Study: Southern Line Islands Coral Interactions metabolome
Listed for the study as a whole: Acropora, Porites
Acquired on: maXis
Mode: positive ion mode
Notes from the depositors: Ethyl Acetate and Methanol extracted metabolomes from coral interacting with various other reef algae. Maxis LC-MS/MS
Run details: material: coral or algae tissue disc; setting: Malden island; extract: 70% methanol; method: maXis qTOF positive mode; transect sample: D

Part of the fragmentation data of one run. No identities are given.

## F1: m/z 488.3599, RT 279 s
123.1324: 0.152 | 150.1055: 0.165 | 188.1130: 0.139 | 203.1040: 0.177 | 227.0367: 0.177 | 266.9217: 0.173 | 283.1945: 0.181 | 300.1832: 0.181 | 322.9640: 0.152 | 350.9290: 0.173 | 351.9044: 0.152 | 356.3580: 0.156 | 358.9252: 0.186 | 360.9001: 0.181 | 361.2632: 0.143 | 368.8808: 0.262 | 368.9286: 0.135 | 368.9763: 0.169 | 377.9928: 0.160 | 392.8767: 0.148 | 398.0898: 0.177 | 405.8195: 0.219 | 407.3728: 0.194 | 410.8915: 0.173 | 412.8871: 0.152 | 413.3102: 0.236 | 421.4038: 0.177 | 422.0292: 0.186 | 422.3114: 0.139 | 428.2386: 0.173 | 428.9144: 0.139 | 455.3160: 0.165 | 470.3453: 0.139 | 471.3565: 0.181 | 485.8215: 0.219 | 488.3587: 1.000

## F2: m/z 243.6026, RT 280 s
109.1132: 0.421 | 111.0952: 0.342 | 114.1028: 0.360 | 129.0391: 0.368 | 139.9932: 0.298 | 140.1588: 1.000 | 141.1616: 0.421 | 155.9880: 0.246 | 157.0313: 0.263 | 160.0236: 0.412 | 160.0589: 0.482 | 167.0897: 0.465 | 179.0361: 0.447 | 193.9617: 0.412 | 196.9447: 0.447 | 197.0481: 0.254 | 203.1437: 0.360 | 207.1606: 0.412 | 210.2431: 0.324 | 214.9796: 0.272 | 216.0696: 0.307 | 223.1129: 0.254 | 226.0450: 0.342 | 226.1438: 0.281 | 226.1994: 0.667 | 226.9557: 0.324 | 235.1944: 0.474 | 239.9712: 0.272 | 239.9928: 0.149 | 240.9404: 0.298

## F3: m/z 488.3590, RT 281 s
220.9567: 0.056 | 249.1974: 0.056 | 257.0476: 0.056 | 268.1654: 0.063 | 274.8989: 0.063 | 275.1498: 0.065 | 277.6980: 0.065 | 288.9276: 0.060 | 314.8809: 0.072 | 318.9274: 0.062 | 337.1492: 0.077 | 342.9374: 0.084 | 351.9231: 0.058 | 356.3994: 0.056 | 366.1639: 0.065 | 369.4391: 0.087 | 370.3617: 0.072 | 374.2753: 0.072 | 395.2632: 0.096 | 395.8808: 0.058 | 401.9194: 0.060 | 403.9651: 0.084 | 407.4009: 0.108 | 412.8790: 0.073 | 413.3162: 0.063 | 413.3422: 0.089 | 414.3323: 0.063 | 414.8992: 0.067 | 425.2863: 0.070 | 428.9067: 0.096 | 429.9285: 0.063 | 459.0015: 0.065 | 470.3542: 0.169 | 471.3506: 0.135 | 483.9149: 0.062 | 488.3596: 1.000

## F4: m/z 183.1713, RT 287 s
96.9987: 0.340 | 97.9754: 0.227 | 98.9868: 0.206 | 100.9650: 0.351 | 101.9655: 0.433 | 106.9760: 0.464 | 115.0659: 0.289 | 116.9847: 0.371 | 120.9664: 0.423 | 123.0264: 0.619 | 124.0972: 0.381 | 126.9808: 1.000 | 128.9984: 0.495 | 130.9687: 0.381 | 132.0936: 0.443 | 155.0076: 0.536 | 156.9814: 0.474 | 162.0037: 0.320 | 162.0341: 0.464 | 171.9748: 0.361 | 172.9891: 0.587 | 175.0137: 0.546

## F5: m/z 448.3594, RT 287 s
118.9933: 0.296 | 129.9860: 0.333 | 199.1745: 0.287 | 203.1635: 0.213 | 207.0374: 0.694 | 211.9494: 0.241 | 227.2077: 0.389 | 235.1547: 0.370 | 277.1344: 0.324 | 285.1843: 0.296 | 286.1397: 0.380 | 287.9101: 0.315 | 299.1633: 0.555 | 299.9212: 0.250 | 318.9274: 0.370 | 319.3790: 0.315 | 320.2867: 0.343 | 322.8781: 0.259 | 323.2896: 0.296 | 335.1749: 0.454 | 337.1565: 0.287 | 337.2905: 0.361 | 342.9116: 0.370 | 348.1878: 0.555 | 350.9529: 0.463 | 355.2091: 0.296 | 377.8999: 0.315 | 394.0730: 0.389 | 397.2602: 0.370 | 398.1216: 0.352 | 400.8467: 0.417 | 405.2423: 0.213 | 412.3413: 0.583 | 416.9334: 0.259 | 433.2620: 0.222 | 448.3555: 1.000

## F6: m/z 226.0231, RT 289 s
101.9636: 0.418 | 115.9665: 0.291 | 116.9893: 0.312 | 118.9851: 0.347 | 124.1371: 0.312 | 136.9413: 0.255 | 138.9787: 1.000 | 140.1345: 0.319 | 148.9640: 0.270 | 156.9912: 0.603 | 161.0020: 0.362 | 171.9304: 0.270 | 175.0111: 0.291 | 184.9910: 0.220 | 185.9950: 0.347 | 186.1227: 0.390 | 200.0097: 0.319 | 209.0586: 0.213 | 210.9566: 0.326

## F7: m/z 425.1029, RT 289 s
115.0872: 0.312 | 140.1651: 0.336 | 144.0684: 0.398 | 154.0697: 0.336 | 161.1637: 0.281 | 182.9295: 0.320 | 212.0972: 0.352 | 220.9596: 0.297 | 224.1577: 0.344 | 238.2077: 0.328 | 241.0732: 0.258 | 251.1967: 0.297 | 256.1357: 0.258 | 288.7145: 0.375 | 291.1853: 0.344 | 295.1865: 0.289 | 305.9839: 0.281 | 308.0416: 0.391 | 310.9024: 0.328 | 311.1762: 0.344 | 328.8570: 0.258 | 328.9003: 0.289 | 329.0339: 0.391 | 330.9647: 0.305 | 336.0974: 0.320 | 336.9044: 0.461 | 337.3064: 0.266 | 351.9343: 0.375 | 353.3921: 0.484 | 357.7044: 0.289 | 370.2315: 0.336 | 380.7648: 0.336 | 391.7373: 0.414 | 409.9117: 0.375 | 423.2722: 0.297 | 425.1057: 1.000

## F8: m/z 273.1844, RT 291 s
105.0822: 0.394 | 110.0028: 0.346 | 114.0086: 0.414 | 118.0874: 0.558 | 126.1433: 0.365 | 135.0380: 0.500 | 144.9561: 0.298 | 149.8496: 0.365 | 160.1445: 0.346 | 165.0223: 0.308 | 168.1073: 0.471 | 175.0450: 0.308 | 176.1264: 0.308 | 187.0716: 0.385 | 188.1321: 0.481 | 195.0971: 0.356 | 198.9552: 0.375 | 200.0885: 0.375 | 203.8336: 0.336 | 206.1334: 0.625 | 209.1565: 0.375 | 216.9687: 0.308 | 223.9729: 0.356 | 229.9521: 0.442 | 230.1454: 0.539 | 234.9814: 1.000 | 236.9743: 0.317 | 239.2164: 0.394 | 244.8770: 0.375 | 247.9704: 0.442 | 252.9822: 0.433 | 253.1944: 0.394 | 271.1529: 0.452

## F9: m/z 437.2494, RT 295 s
111.0931: 0.286 | 123.1147: 0.221 | 129.0369: 0.343 | 163.1000: 0.271 | 201.9963: 0.286 | 207.1299: 0.279 | 220.0552: 0.207 | 242.2522: 0.257 | 243.1173: 0.193 | 261.1454: 0.264 | 270.9169: 0.243 | 279.0795: 0.243 | 281.0148: 0.436 | 297.9286: 0.314 | 297.9801: 0.279 | 300.9182: 0.207 | 316.9434: 0.271 | 323.1822: 0.164 | 327.1158: 0.271 | 341.9576: 0.229 | 343.2950: 0.243 | 348.1841: 0.229 | 349.0240: 0.307 | 358.9327: 0.179 | 375.9175: 0.186 | 378.2521: 0.221 | 379.2347: 0.207 | 381.9581: 0.264 | 382.2577: 0.179 | 400.1456: 0.322 | 403.0015: 0.279 | 419.7832: 0.264 | 420.1299: 0.207 | 421.1383: 0.229 | 435.3084: 0.507 | 437.2505: 1.000

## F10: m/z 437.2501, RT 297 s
128.0800: 0.272 | 143.0572: 0.230 | 181.1061: 0.230 | 193.0728: 0.283 | 203.1408: 0.272 | 207.1348: 0.173 | 214.0118: 0.241 | 221.1342: 0.194 | 237.2594: 0.246 | 249.1409: 0.194 | 249.1723: 0.167 | 251.2061: 0.262 | 253.0962: 0.225 | 258.1657: 0.225 | 259.1324: 0.209 | 261.9308: 0.178 | 293.0495: 0.199 | 299.3561: 0.251 | 301.1357: 0.157 | 311.2183: 0.141 | 315.0999: 0.167 | 318.3340: 0.199 | 319.9163: 0.162 | 325.1676: 0.257 | 337.9244: 0.141 | 339.2833: 0.283 | 347.2414: 0.178 | 359.8685: 0.246 | 381.0794: 0.147 | 386.1005: 0.199 | 393.3186: 0.257 | 420.1340: 0.215 | 421.1423: 0.173 | 422.1519: 0.167 | 427.8885: 0.215 | 437.2491: 1.000

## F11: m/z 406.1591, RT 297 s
128.0845: 0.320 | 150.0701: 0.437 | 181.1114: 0.466 | 197.1156: 0.320 | 205.1116: 0.369 | 206.1248: 0.485 | 207.1367: 1.000 | 208.1387: 0.417 | 209.0730: 0.359 | 232.1578: 0.417 | 234.9289: 0.291 | 236.9314: 0.466 | 244.0523: 0.417 | 251.2692: 0.369 | 255.1078: 0.359 | 256.9614: 0.359 | 261.9179: 0.320 | 271.1168: 0.301 | 273.8735: 0.301 | 286.0555: 0.291 | 291.1513: 0.301 | 305.3018: 0.320 | 306.0570: 0.534 | 321.1065: 0.427 | 321.2492: 0.320 | 327.9300: 0.330 | 332.0700: 0.340 | 335.6779: 0.515 | 339.9399: 0.408 | 349.1951: 0.379 | 351.0946: 0.350 | 352.1114: 0.340 | 359.0006: 0.340 | 362.1187: 0.408 | 369.9481: 0.553 | 375.1114: 0.340

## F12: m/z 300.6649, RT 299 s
121.0583: 0.691 | 121.1153: 0.588 | 124.9768: 0.617 | 128.0874: 0.500 | 135.0958: 0.764 | 142.1041: 0.617 | 152.0873: 0.764 | 181.1007: 0.603 | 184.1321: 0.470 | 185.1193: 0.588 | 186.9464: 0.559 | 187.0253: 0.588 | 187.1097: 0.764 | 188.1130: 0.500 | 198.1141: 1.000 | 198.1617: 0.603 | 208.1157: 0.941 | 215.1431: 0.544 | 215.9145: 0.676 | 226.1498: 0.515 | 229.1500: 0.515 | 231.1701: 0.794 | 235.1547: 0.617 | 242.2274: 0.868 | 244.1581: 0.647 | 251.9543: 0.823 | 252.9379: 0.779 | 252.9632: 0.573 | 253.1722: 0.647 | 280.2578: 0.662 | 299.1633: 0.456
